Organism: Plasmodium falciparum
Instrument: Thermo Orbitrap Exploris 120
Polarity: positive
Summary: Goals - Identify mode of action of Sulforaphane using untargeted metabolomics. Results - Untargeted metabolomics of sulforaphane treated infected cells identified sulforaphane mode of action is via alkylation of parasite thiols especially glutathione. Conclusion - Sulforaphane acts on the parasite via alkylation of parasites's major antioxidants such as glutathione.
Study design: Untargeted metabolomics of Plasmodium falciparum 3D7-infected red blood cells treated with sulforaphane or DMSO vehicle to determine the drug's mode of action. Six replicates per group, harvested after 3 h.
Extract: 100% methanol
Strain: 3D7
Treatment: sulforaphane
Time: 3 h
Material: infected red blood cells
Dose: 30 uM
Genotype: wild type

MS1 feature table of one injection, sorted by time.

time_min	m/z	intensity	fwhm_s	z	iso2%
3.81	82.729	6.3e5	45	-	-
3.81	81.842	4.5e5	67	-	-
3.83	761.634	1.5e6	5	-	-
3.83	761.517	8.5e5	36	-	-
3.83	90.291	5.2e5	7	-	-
3.83	883.610	2.8e5	12	-	-
3.84	786.527	5.8e5	34	-	-
3.86	789.680	4.7e5	8	-	-
3.88	764.605	2.3e6	10	-	-
3.88	113.107	4.5e5	16	-	-
3.88	604.538	3.5e5	6	-	-
3.89	118.086	1.6e6	35	-	-
3.89	166.089	6.0e5	13	-	-
3.91	738.582	4.2e5	42	-	-
3.92	797.625	6.8e5	63	-	-
3.92	721.594	5.0e5	28	-	-
3.92	819.666	4.1e5	4	-	-
3.92	760.714	4.1e5	8	-	-
3.94	810.653	4.3e5	32	-	-
3.94	624.557	3.0e5	18	-	-
3.95	777.611	9.2e5	61	-	-
3.95	89.071	5.2e5	37	-	-
3.97	471.354	1.8e6	47	-	-
3.97	733.623	1.3e6	54	-	-
3.97	729.563	5.5e5	78	-	-
3.97	786.538	5.0e5	58	-	-
3.97	614.563	4.4e5	19	-	-
3.98	87.177	1.8e6	20	-	-
3.98	751.548	1.7e6	61	-	-
3.98	90.067	1.1e6	8	-	-
3.98	689.592	6.9e5	19	-	-
3.98	605.550	5.7e5	23	-	-
3.98	82.840	2.7e5	70	-	-
4.00	86.067	1.7e6	130	-	-
4.00	770.604	1.1e6	41	-	-
4.00	773.626	9.7e5	111	-	-
4.00	777.562	9.5e5	33	-	-
4.00	86.179	6.7e5	89	-	-
4.00	773.654	6.0e5	5	-	-
4.00	704.560	5.1e5	61	-	-
4.01	90.291	6.2e5	11	-	-
4.01	758.626	4.6e5	51	-	-
4.01	340.260	3.7e5	5	-	-
4.01	971.673	3.3e5	5	-	-
4.01	83.618	3.2e5	76	-	-
4.01	131.118	2.9e5	18	-	-
4.01	790.672	2.9e5	8	-	-
4.01	735.629	2.8e5	13	-	-
4.01	203.139	2.8e5	6	-	-
4.03	793.558	1.4e6	16	-	-
4.03	760.656	1.2e6	13	-	-
4.03	760.500	8.7e5	11	-	-
4.03	734.611	6.5e5	6	-	-
4.03	620.598	5.7e5	48	-	-
4.03	79.950	5.2e5	87	-	-
4.03	194.085	4.9e5	58	-	-
4.03	190.148	4.5e5	20	-	-
4.04	737.579	2.4e6	122	-	-
4.04	705.590	1.6e6	31	-	-
4.04	760.488	6.6e5	26	-	-
4.06	151.096	8.5e5	26	-	-
4.06	760.475	4.5e5	7	-	-
4.06	162.149	4.0e5	16	-	-
4.06	279.093	2.5e5	5	-	-
4.07	688.587	1.2e6	46	-	-
4.07	738.542	4.5e5	48	-	-
4.07	128.071	4.3e5	21	-	-
4.07	784.634	3.4e5	6	-	-
4.07	90.403	3.3e5	66	-	-
4.09	761.542	1.8e6	9	-	-
4.09	761.552	1.2e6	8	-	-
4.09	760.513	1.1e6	21	-	-
4.09	840.640	4.0e5	14	-	-
4.09	759.224	3.7e5	12	-	-
4.09	841.577	3.3e5	13	-	-
4.09	313.274	3.0e5	7	-	-
4.10	800.617	2.1e6	97	1	-
4.10	330.337	6.6e5	11	-	-
4.10	790.537	3.2e5	17	-	-
4.10	650.635	2.8e5	5	-	-
4.10	575.503	2.5e5	26	-	-
4.12	213.098	1.7e6	37	-	-
4.12	610.541	1.7e6	60	1	-
4.12	641.592	1.1e6	37	-	-
4.12	90.067	8.0e5	14	-	-
4.12	104.071	7.2e5	109	-	-
4.12	789.580	6.3e5	32	-	-
4.12	767.579	5.3e5	22	-	-
4.12	734.535	4.7e5	13	-	-
4.12	797.653	3.1e5	5	-	-
4.12	684.557	2.9e5	9	-	-
4.12	70.953	2.8e5	31	-	-
4.12	778.620	2.8e5	15	-	-
4.13	778.574	2.1e6	90	-	-
4.13	637.560	1.9e6	50	-	-
4.13	733.621	1.2e6	9	-	-
4.13	839.634	1.0e6	44	-	-
4.13	82.953	1.0e6	10	-	-
4.13	84.509	9.7e5	10	-	-
4.13	882.607	6.8e5	36	-	-
